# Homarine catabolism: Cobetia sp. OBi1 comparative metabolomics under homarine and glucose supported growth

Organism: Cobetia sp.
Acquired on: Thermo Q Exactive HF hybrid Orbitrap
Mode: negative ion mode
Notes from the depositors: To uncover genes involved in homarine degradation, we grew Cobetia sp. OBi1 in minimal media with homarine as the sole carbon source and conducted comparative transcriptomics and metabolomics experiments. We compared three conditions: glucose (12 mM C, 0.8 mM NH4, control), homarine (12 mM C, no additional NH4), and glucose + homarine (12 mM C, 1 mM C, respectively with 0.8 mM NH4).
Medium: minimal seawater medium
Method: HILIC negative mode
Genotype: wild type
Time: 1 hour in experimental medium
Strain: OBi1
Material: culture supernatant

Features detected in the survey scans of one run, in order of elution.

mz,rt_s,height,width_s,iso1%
202.074,378,6.3e4,7,-
237.951,379,7.6e4,62,-
173.047,380,7.4e4,5,-
61.017,380,5.6e4,16,-
119.024,380,5.2e4,5,-
159.067,381,2.6e5,11,-
87.044,381,2.4e5,111,-
156.056,381,5.9e4,18,-
139.937,381,5.4e4,12,-
411.091,382,5.6e4,16,-
313.932,386,4.4e5,75,-
110.035,386,3.9e5,4,-
68.013,386,3.6e5,5,-
133.051,386,3.4e5,4,-
157.051,386,3.3e5,4,-
148.051,386,3.1e5,4,-
131.036,386,3.1e5,5,-
118.040,386,2.8e5,4,-
124.051,386,2.7e5,4,-
122.035,386,2.6e5,6,-
138.067,386,2.3e5,5,-
95.024,386,2.3e5,4,-
99.019,386,2.2e5,4,-
108.056,386,2.2e5,5,-
96.056,386,1.8e5,24,-
162.078,386,1.2e5,4,-
84.019,386,7.9e4,5,-
212.132,386,6.7e4,24,-
116.934,386,5.3e4,50,-
257.936,388,8.8e4,17,-
248.582,388,7.5e4,15,-
148.113,389,8.2e4,9,-
315.928,391,5.4e4,27,-
214.081,392,2.8e5,37,-
131.036,395,4.2e5,6,-
133.051,395,3.7e5,4,-
163.062,395,3.7e5,4,-
121.051,395,3.6e5,5,-
148.051,395,3.5e5,4,-
136.051,395,3.3e5,4,-
157.051,395,2.9e5,4,-
118.040,395,2.8e5,5,-
150.067,395,2.7e5,6,-
147.067,395,2.6e5,6,-
186.078,395,2.2e5,9,-
177.078,395,1.9e5,4,-
173.083,395,1.8e5,10,-
122.035,395,1.8e5,5,-
146.072,395,1.7e5,8,-
144.056,395,1.6e5,8,-
69.008,395,1.5e5,7,-
134.072,395,1.3e5,4,-
135.056,395,9.0e4,10,-
474.287,395,5.7e4,47,-
171.067,396,2.9e5,5,-
187.062,396,1.0e5,9,-
265.158,396,6.5e4,26,-
129.060,397,6.4e4,23,-
314.931,398,9.2e4,42,-
411.091,398,5.7e4,30,-
391.910,399,9.2e4,42,-
373.969,400,1.1e5,18,-
292.193,400,6.5e4,50,-
107.037,402,6.2e4,18,-
123.970,403,5.5e4,29,-
68.013,404,3.3e5,19,-
84.019,404,5.3e4,14,-
61.001,406,1.8e5,25,-
188.058,406,5.9e4,8,-
90.009,406,1.1e5,4,-
114.935,406,9.7e4,7,-
172.062,407,1.3e5,7,-
225.090,407,8.6e4,46,-
258.922,407,8.5e4,66,-
202.073,407,8.5e4,6,-
183.067,407,8.5e4,20,-
158.047,407,8.4e4,7,-
201.078,407,8.2e4,7,-
108.039,407,6.1e4,13,-
174.078,407,5.9e4,8,-
191.094,407,5.6e4,9,-
158.072,407,5.4e4,10,-
156.996,407,5.4e4,42,-
164.082,409,5.2e4,11,-
114.935,410,8.0e4,6,-
116.928,411,4.2e5,126,-
93.018,411,9.6e4,12,-
68.024,411,6.1e4,11,-
119.061,411,5.9e4,9,-
336.899,412,8.2e4,76,-
194.940,413,2.2e5,31,-
76.987,413,1.1e5,7,-
84.027,413,6.1e4,7,-
98.035,413,5.3e4,12,-
234.933,415,5.6e4,30,-
142.050,415,5.3e4,29,-
210.060,416,3.4e5,33,-
227.058,416,8.6e4,13,-
158.072,416,6.5e4,6,-
120.056,417,4.3e5,13,-
121.051,417,3.9e5,7,-
131.036,417,3.7e5,6,-
130.040,417,3.6e5,12,-
133.051,417,3.0e5,15,-
118.040,417,3.0e5,13,-
171.067,417,3.0e5,7,-
157.051,417,2.7e5,7,-
150.067,417,2.5e5,30,-
159.067,417,2.4e5,13,-
310.903,417,2.2e5,29,19
147.067,417,2.0e5,8,-
172.062,417,1.6e5,4,-
198.079,417,1.4e5,6,-
144.056,417,1.4e5,7,-
162.067,417,1.4e5,12,-
90.009,417,1.3e5,6,-
116.025,417,1.2e5,11,-
160.051,417,1.1e5,7,-
200.094,417,1.0e5,18,-
119.024,417,1.0e5,12,-
119.061,417,8.9e4,3,-
156.056,417,8.6e4,5,-
89.014,417,7.8e4,10,-
142.040,417,6.2e4,13,-
196.063,417,6.0e4,20,-
174.078,417,5.9e4,13,-
176.083,417,5.2e4,13,-
161.045,419,1.5e5,25,-
156.944,419,8.4e4,25,-
115.033,419,5.7e4,16,-
169.098,420,1.2e5,39,-
211.063,420,5.7e4,14,-
233.924,420,5.7e4,25,-
232.925,421,3.3e5,22,-
218.963,421,6.9e4,19,-
366.036,422,5.5e4,11,-
93.019,422,5.3e4,6,-
65.997,423,2.7e5,7,-
292.892,423,1.4e5,30,-
134.072,423,1.2e5,26,-
120.019,423,9.5e4,4,-
100.003,423,8.7e4,100,-
157.012,423,7.6e4,44,-
187.051,423,7.6e4,16,-
110.043,423,7.5e4,30,-
84.019,423,7.5e4,16,-
138.030,423,6.5e4,9,-
286.913,423,5.4e4,27,-
123.019,423,5.3e4,43,-
214.080,424,2.6e5,15,-
172.062,425,1.3e5,11,-
182.994,426,9.6e4,23,-
172.007,427,6.2e4,59,-
322.070,428,1.1e5,13,-
181.025,428,5.4e4,39,-
174.962,429,5.5e4,34,-
72.992,430,1.3e5,87,-
133.991,430,5.9e4,55,-
489.035,431,2.7e5,21,23
94.029,432,1.5e5,26,-
158.072,433,7.0e4,13,-
258.081,433,6.4e4,55,-
426.136,433,6.0e4,5,-
140.985,434,2.9e5,47,-
164.035,434,1.2e5,46,-
275.048,434,7.8e4,21,-
513.147,434,7.2e4,13,-
149.060,434,5.4e4,10,-
299.093,435,2.0e5,15,-
655.196,435,9.2e4,9,-
200.997,435,6.4e4,56,-
191.010,435,6.1e4,37,-
214.018,436,2.5e5,15,-
133.051,436,1.8e5,6,-
448.181,436,1.2e5,22,-
256.087,436,1.1e5,29,-
216.089,436,9.5e4,25,-
210.079,436,8.9e4,6,-
194.994,436,8.4e4,16,-
108.039,436,5.7e4,10,-
419.044,436,5.4e4,16,-
198.501,436,5.3e4,18,-
240.091,437,1.2e5,13,-
165.030,437,1.1e5,15,-
124.991,437,9.9e4,10,-
193.050,437,6.9e4,20,-
212.133,437,6.0e4,25,-
411.091,438,1.6e5,13,-
137.024,439,2.0e5,15,-
144.066,439,1.5e5,14,-
184.002,439,1.1e5,12,-
203.489,439,9.2e4,16,-
178.996,439,6.2e4,19,-
190.002,440,3.7e5,15,31
94.029,440,3.7e5,20,-
103.039,440,2.7e5,14,-
197.999,440,2.3e5,20,-
433.073,440,1.1e5,15,-
191.997,440,1.1e5,12,-
146.045,440,9.4e4,13,-
